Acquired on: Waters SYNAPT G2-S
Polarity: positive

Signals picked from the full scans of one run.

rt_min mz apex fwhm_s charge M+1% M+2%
0.80 217.100 1.4e2 5 - - -
0.80 189.935 1.3e2 8 - - -
0.80 158.970 1.1e2 16 - - -
0.82 285.239 3.8e2 23 - - -
0.82 241.882 3.3e2 8 - - -
0.82 192.935 3.0e2 20 - - -
0.82 116.022 2.2e2 16 - - -
0.82 214.137 1.7e2 18 - - -
0.82 213.884 1.3e2 11 - - -
0.84 301.073 5.0e2 10 - - -
0.84 198.899 1.6e2 10 - - -
0.84 88.973 1.2e2 11 - - -
0.84 194.948 1.2e2 17 - - -
0.84 97.953 1.1e2 13 - - -
0.84 163.107 1.0e2 13 - - -
0.88 413.271 2.7e2 12 - - -
0.90 235.169 1.5e2 10 - - -
0.90 133.059 1.5e2 24 - - -
0.90 144.976 1.3e2 7 - - -
0.90 133.095 1.3e2 22 - - -
0.92 170.974 5.8e2 7 - - -
0.92 163.032 2.2e2 17 - - -
0.92 173.078 1.8e2 13 - - -
0.94 142.957 4.9e2 12 - - -
0.94 120.005 2.1e2 10 - - -
0.94 177.944 2.1e2 41 - - -
0.94 182.026 1.8e2 35 - - -
0.94 285.296 1.8e2 11 - - -
0.96 131.925 2.7e2 7 - - -
0.96 293.108 2.2e2 43 - - -
0.98 138.965 3.3e2 47 - - -
0.98 109.962 2.1e2 13 - - -
0.98 258.883 1.4e2 17 - - -
1.00 192.156 5.5e2 15 - - -
1.00 182.957 4.7e2 11 - - -
1.00 199.144 4.6e2 9 - - -
1.00 272.877 2.8e2 4 - - -
1.00 142.955 2.6e2 5 - - -
1.00 279.863 1.9e2 12 - - -
1.02 112.963 3.6e2 11 - - -
1.02 191.913 2.4e2 14 - - -
1.02 128.063 1.4e2 20 - - -
1.02 96.929 8.0e1 11 - - -
1.04 246.859 4.9e2 9 - - -
1.04 136.915 2.7e2 24 - - -
1.04 93.968 2.6e2 11 - - -
1.04 154.977 2.5e2 11 - - -
1.04 170.089 2.5e2 11 - - -
1.04 160.959 2.2e2 28 - - -
1.04 157.997 2.0e2 13 - - -
1.04 96.964 1.8e2 19 - - -
1.04 280.872 1.5e2 21 - - -
1.04 154.985 9.5e1 10 - - -
1.09 214.913 5.6e2 12 - - -
1.09 141.977 3.7e2 25 - - -
1.09 140.956 3.4e2 17 - - -
1.09 98.964 3.3e2 9 - - -
1.09 149.948 3.3e2 13 - - -
1.09 99.962 2.9e2 56 - - -
1.09 143.954 2.8e2 12 - - -
1.09 168.948 2.1e2 22 - - -
1.09 198.935 1.6e2 12 - - -
1.09 114.977 1.5e2 17 - - -
1.12 219.929 1.6e2 13 - - -
1.12 145.949 1.0e2 7 - - -
1.12 180.941 9.5e1 12 - - -
1.12 124.948 8.5e1 12 - - -
1.14 100.950 4.9e2 58 - - -
1.14 161.007 4.5e2 16 - - -
1.14 194.113 4.3e2 36 - - -
1.14 145.029 1.6e2 26 - - -
1.16 134.936 6.0e2 11 - - -
1.16 98.979 2.1e2 22 - - -
1.16 391.263 1.7e2 14 - - -
1.16 138.956 1.7e2 19 - - -
1.16 222.123 1.6e2 12 - - -
1.18 95.966 3.7e2 21 - - -
1.18 195.908 3.5e2 22 - - -
1.18 312.327 1.9e2 27 - - -
1.18 158.967 1.7e2 27 - - -
1.18 143.951 1.4e2 18 - - -
1.18 151.917 1.3e2 15 - - -
1.18 179.913 9.3e1 16 - - -
1.20 114.959 4.1e2 16 - - -
1.20 86.946 2.7e2 14 - - -
1.22 162.931 2.7e2 13 - - -
1.22 176.979 2.2e2 24 - - -
1.22 116.970 2.2e2 18 - - -
1.22 285.295 1.1e2 12 - - -
1.22 138.984 1.0e2 12 - - -
1.25 170.973 5.7e2 23 - - -
1.25 140.961 4.9e2 29 - - -
1.25 139.958 3.3e2 12 - - -
1.25 219.932 2.2e2 15 - - -
1.30 112.961 2.3e2 19 - - -
1.30 156.071 2.2e2 10 - - -
1.30 301.072 2.1e2 20 - - -
1.30 391.288 1.4e2 11 - - -
1.34 90.896 4.3e2 9 - - -
1.34 197.123 3.2e2 7 - - -
1.34 118.079 2.9e2 20 - - -
1.34 92.993 2.7e2 25 - - -
1.34 99.962 2.7e2 13 - - -
1.34 172.950 2.3e2 7 - - -
1.34 219.048 1.5e2 14 - - -
1.35 115.000 1.8e2 14 - - -
1.35 217.101 1.4e2 17 - - -
1.37 285.240 3.3e2 32 - - -
1.37 131.079 3.0e2 10 - - -
1.37 120.005 2.7e2 5 - - -
1.37 189.934 2.5e2 6 - - -
1.37 144.987 2.0e2 5 - - -
1.37 177.952 1.7e2 11 - - -
1.37 94.958 1.6e2 30 - - -
1.37 220.858 1.4e2 11 - - -
1.37 135.073 1.3e2 14 - - -
1.39 193.925 5.1e2 10 - - -
1.39 182.053 1.8e2 11 - - -
1.39 181.102 1.6e2 5 - - -
1.39 209.975 1.3e2 12 - - -
1.41 137.960 4.7e2 5 - - -
1.41 161.007 2.5e2 12 - - -
1.41 138.982 1.5e2 17 - - -
1.41 133.058 1.0e2 14 - - -
1.43 182.956 4.8e2 11 - - -
1.43 284.290 3.7e2 9 - - -
1.43 157.997 2.1e2 22 - - -
1.45 140.957 3.5e2 23 - - -
1.45 142.955 3.0e2 8 - - -
1.45 149.018 2.8e2 47 - - -
1.45 138.958 2.7e2 13 - - -
1.45 166.953 2.4e2 11 - - -
1.45 98.961 2.4e2 7 - - -
1.45 193.915 1.8e2 9 - - -
1.47 131.924 4.4e2 9 - - -
1.47 250.115 2.3e2 6 - - -
1.47 178.903 1.7e2 31 - - -
1.51 209.923 5.5e2 8 - - -
1.51 184.881 2.4e2 21 - - -
1.51 182.025 2.0e2 7 - - -
1.51 132.925 1.1e2 9 - - -
1.53 191.936 5.4e2 11 - - -
1.53 176.979 3.0e2 36 - - -
1.53 98.964 2.7e2 20 - - -
1.55 156.036 3.4e2 14 - - -
1.55 280.869 2.4e2 17 - - -
1.55 142.960 2.3e2 10 - - -
1.55 70.935 2.0e2 16 - - -
1.55 181.929 1.9e2 8 - - -
1.56 209.925 4.1e2 9 - - -
1.56 140.962 3.0e2 15 - - -
1.56 184.989 2.9e2 34 - - -
1.56 78.977 2.1e2 19 - - -
1.56 195.906 2.1e2 23 - - -
1.56 232.890 1.8e2 14 - - -
1.56 86.011 1.7e2 8 - - -
1.58 177.122 2.9e2 19 - - -
1.58 213.884 1.6e2 17 - - -
1.61 170.092 2.2e2 17 - - -
1.61 109.962 1.9e2 13 - - -
1.61 110.002 1.7e2 7 - - -
1.61 190.932 1.7e2 10 - - -
1.64 137.982 5.6e2 25 - - -
1.64 111.962 3.8e2 17 - - -
1.64 487.190 3.0e2 13 - - -
1.64 120.003 2.9e2 17 - - -
1.64 182.959 2.4e2 18 - - -
1.64 141.977 2.3e2 9 - - -
1.67 163.032 2.9e2 19 - - -
1.73 230.887 6.0e2 39 - - -
1.73 179.059 3.5e2 14 - - -
1.73 119.079 1.6e2 32 - - -
1.76 204.480 4.2e2 9 - - -
1.76 204.409 3.5e2 11 - - -
1.76 162.108 3.4e2 18 - - -
1.76 294.094 2.2e2 14 - - -
1.79 204.540 4.4e2 14 - - -
1.79 762.313 3.2e2 11 - - -
1.79 204.566 3.0e2 11 - - -
1.79 121.059 1.7e2 18 - - -
1.79 158.969 1.5e2 45 - - -
1.82 514.209 2.7e2 16 - - -
1.82 151.917 1.9e2 28 - - -
1.82 201.882 1.1e2 16 - - -
1.86 126.980 4.3e2 34 - - -
1.91 139.957 3.0e2 49 - - -
1.91 140.958 2.9e2 15 - - -
1.95 209.923 3.1e2 16 - - -
1.95 114.963 2.0e2 21 - - -
1.95 107.079 1.0e2 15 - - -
1.98 171.144 5.3e2 24 - - -
1.98 154.983 3.8e2 14 - - -
1.98 141.977 3.7e2 22 - - -
1.98 138.965 3.3e2 13 - - -
1.98 179.101 1.2e2 14 - - -
1.98 219.169 1.1e2 13 - - -
2.00 98.979 2.8e2 43 - - -
2.00 163.035 2.4e2 32 - - -
2.00 413.273 1.8e2 18 - - -
2.00 189.932 1.8e2 13 - - -
2.00 93.005 1.3e2 15 - - -
2.02 187.124 1.3e2 16 - - -
2.02 157.997 1.0e2 16 - - -
2.05 184.990 3.1e2 17 - - -
2.05 293.108 1.7e2 21 - - -
2.05 162.933 1.5e2 6 - - -
2.05 168.008 1.3e2 10 - - -
2.08 194.113 4.5e2 25 - - -
2.08 154.977 4.0e2 11 - - -
2.08 99.962 3.5e2 38 - - -
2.08 184.987 3.1e2 43 - - -
2.08 312.326 2.8e2 26 - - -
2.08 281.099 1.7e2 48 - - -
2.08 125.983 1.6e2 16 - - -
2.08 160.958 1.3e2 20 - - -
2.08 292.868 1.1e2 14 - - -
2.13 301.073 2.7e2 42 - - -
2.13 268.904 2.2e2 14 - - -
2.13 109.962 1.5e2 14 - - -
2.13 133.921 1.4e2 35 - - -
2.13 429.243 1.4e2 33 - - -
2.15 193.924 4.5e2 26 - - -
2.15 246.860 2.9e2 11 - - -
2.15 130.001 2.3e2 26 - - -
2.15 220.931 2.2e2 16 - - -
2.15 86.011 1.8e2 11 - - -
2.18 285.242 4.6e2 5 - - -
2.18 98.965 2.6e2 24 - - -
2.18 177.122 2.5e2 29 - - -
2.20 120.004 2.7e2 17 - - -
2.20 124.967 1.6e2 11 - - -
2.20 212.916 1.4e2 22 - - -
2.23 125.979 3.6e2 14 - - -
2.23 181.102 2.2e2 22 - - -
2.26 136.925 5.0e2 40 - - -
2.26 192.934 2.8e2 14 - - -
2.26 192.156 2.7e2 11 - - -
2.26 140.955 2.4e2 11 - - -
2.26 138.981 2.1e2 11 - - -
2.28 161.090 4.0e2 12 - - -
2.28 367.268 2.4e2 9 - - -
2.28 260.937 2.1e2 27 - - -
2.28 127.950 1.7e2 25 - - -
2.28 219.051 1.6e2 19 - - -
2.33 214.136 3.3e2 17 - - -
2.33 166.954 3.2e2 26 - - -
2.33 181.929 2.2e2 25 - - -
2.33 192.943 2.2e2 18 - - -
2.33 143.953 1.9e2 16 - - -
2.36 177.945 1.5e2 20 - - -
2.36 180.942 9.6e1 19 - - -
2.38 160.959 1.9e2 20 - - -
2.38 89.064 1.9e2 18 - - -
2.38 193.902 1.8e2 14 - - -
2.38 174.121 1.7e2 16 - - -
2.38 112.959 1.2e2 9 - - -
2.38 168.993 9.2e1 12 - - -
2.41 171.145 5.6e2 22 - - -
2.41 262.861 1.6e2 14 - - -
2.41 124.950 1.3e2 27 - - -
2.41 138.954 1.0e2 25 - - -
2.44 280.872 2.4e2 13 - - -
2.44 118.079 2.4e2 34 - - -
2.44 179.102 1.9e2 12 - - -
2.44 295.086 1.7e2 36 - - -
2.46 205.123 4.2e2 11 - - -
2.46 199.176 2.5e2 67 - - -
2.46 112.964 1.8e2 33 - - -
2.46 218.864 9.9e1 29 - - -
2.49 156.957 5.1e2 12 - - -
2.49 102.006 5.1e2 7 - - -
2.49 140.996 3.6e2 12 - - -
2.49 161.007 3.0e2 8 - - -
2.49 172.972 2.6e2 5 - - -
2.49 93.968 2.1e2 25 - - -
2.49 182.961 2.0e2 9 - - -
2.49 115.960 1.2e2 16 - - -
2.53 173.074 4.6e2 22 - - -
2.53 98.978 3.5e2 21 - - -
2.53 200.139 3.3e2 12 - - -
2.53 142.953 2.4e2 18 - - -
2.53 201.884 7.3e1 14 - - -
2.55 114.960 2.3e2 15 - - -
2.55 139.957 2.2e2 10 - - -
2.55 91.048 2.1e2 10 - - -
2.55 246.861 2.1e2 22 - - -
2.55 207.980 1.3e2 18 - - -
2.58 96.965 2.2e2 20 - - -
2.58 195.997 1.2e2 7 - - -
2.58 213.884 9.5e1 6 - - -
2.60 176.979 3.3e2 23 - - -
2.60 92.993 1.4e2 12 - - -
2.62 135.074 2.6e2 19 - - -
2.62 194.950 2.4e2 4 - - -
2.62 114.964 2.3e2 7 - - -
2.62 152.973 2.0e2 30 - - -
2.62 112.961 1.5e2 11 - - -
2.63 192.936 3.6e2 5 - - -
2.63 98.963 3.4e2 15 - - -
2.63 92.959 2.7e2 7 - - -
2.63 101.958 1.9e2 37 - - -
2.63 220.932 1.6e2 15 - - -
2.65 109.962 2.3e2 12 - - -
2.65 94.958 2.3e2 8 - - -
2.65 162.930 1.8e2 44 - - -
2.65 86.946 1.6e2 30 - - -
2.65 168.949 1.2e2 18 - - -
2.65 172.149 9.3e1 11 - - -
2.67 100.950 4.5e2 8 - - -
2.67 138.958 3.8e2 20 - - -
2.67 181.928 2.6e2 8 - - -
2.67 171.972 1.2e2 12 - - -
2.69 429.246 2.4e2 15 - - -
2.69 192.946 1.2e2 7 - - -
2.74 285.239 4.4e2 11 - - -
2.74 116.969 3.7e2 14 - - -
2.74 122.054 3.4e2 8 - - -
2.74 105.026 3.2e2 10 - - -
2.74 130.001 2.2e2 30 - - -
2.74 192.141 2.2e2 35 - - -
2.74 199.178 1.6e2 8 - - -
2.74 110.001 1.2e2 12 - - -
2.76 250.118 2.5e2 14 - - -
2.76 182.980 1.5e2 10 - - -
2.77 214.138 4.3e2 8 - - -
2.77 219.053 2.0e2 24 - - -
2.77 145.030 1.5e2 10 - - -
2.77 199.006 8.8e1 14 - - -
2.79 195.908 2.8e2 23 - - -
2.81 191.935 6.0e2 13 - - -
2.81 172.128 1.7e2 12 - - -
2.81 86.011 7.4e1 8 - - -
2.83 141.978 3.1e2 9 - - -
2.83 98.966 2.2e2 11 - - -
2.83 133.096 1.2e2 13 - - -
2.85 142.957 3.1e2 21 - - -
2.85 99.962 3.0e2 12 - - -
2.85 170.091 2.3e2 23 - - -
2.85 180.966 1.1e2 7 - - -
2.87 140.995 3.9e2 10 - - -
2.87 384.268 2.1e2 15 - - -
2.87 89.064 1.8e2 13 - - -
2.87 96.965 1.2e2 26 - - -
2.90 229.138 3.8e2 17 - - -
2.90 136.916 3.7e2 12 - - -
2.92 161.006 4.2e2 13 - - -
2.92 184.988 3.9e2 12 - - -
2.92 268.911 2.6e2 7 - - -
2.92 140.956 1.8e2 11 - - -
2.92 191.913 1.4e2 15 - - -
2.96 93.967 2.1e2 11 - - -
2.96 163.034 2.0e2 33 - - -
2.96 131.998 1.9e2 13 - - -
2.96 181.103 1.5e2 23 - - -
2.96 223.901 1.2e2 11 - - -
2.96 391.265 1.1e2 15 - - -
2.98 78.977 2.6e2 53 - - -
2.98 155.968 1.8e2 17 - - -
3.00 131.924 3.9e2 16 - - -
3.00 178.903 2.2e2 19 - - -
3.00 92.993 1.8e2 8 - - -
3.00 116.926 1.4e2 8 - - -
3.02 183.108 4.5e2 35 - - -
3.02 199.144 2.2e2 8 - - -
3.02 138.982 1.1e2 9 - - -
3.04 301.075 5.1e2 5 - - -
3.04 197.123 3.7e2 59 - - -
3.04 140.062 2.2e2 14 - - -
3.04 135.074 1.8e2 13 - - -
3.04 118.079 1.6e2 30 - - -
3.04 189.934 1.5e2 10 - - -
3.04 92.958 1.3e2 7 - - -
3.06 149.018 4.0e2 23 - - -
3.06 111.962 3.5e2 14 - - -
3.06 312.325 2.6e2 9 - - -
3.06 209.924 2.0e2 27 - - -
3.08 104.002 4.1e2 15 - - -
3.08 131.077 2.0e2 28 - - -
3.09 193.926 4.1e2 38 - - -
3.09 100.925 3.4e2 24 - - -
3.09 122.054 3.2e2 10 - - -
3.09 109.961 1.9e2 8 - - -
3.09 131.074 1.7e2 13 - - -
3.09 207.981 1.5e2 31 - - -
3.11 190.932 2.2e2 13 - - -
3.11 126.965 1.9e2 30 - - -
3.11 112.046 1.2e2 11 - - -
3.13 182.957 4.4e2 9 - - -
3.13 105.027 3.6e2 11 - - -
3.13 173.076 2.9e2 18 - - -
3.13 125.980 2.8e2 15 - - -
3.13 280.870 2.2e2 16 - - -
3.13 133.057 2.2e2 14 - - -
3.13 176.980 1.9e2 7 - - -
3.13 190.928 1.4e2 15 - - -
3.17 214.912 5.1e2 7 - - -
3.17 246.860 3.9e2 7 - - -
3.17 112.963 2.9e2 12 - - -
3.17 138.956 1.6e2 12 - - -
3.19 192.933 2.1e2 11 - - -
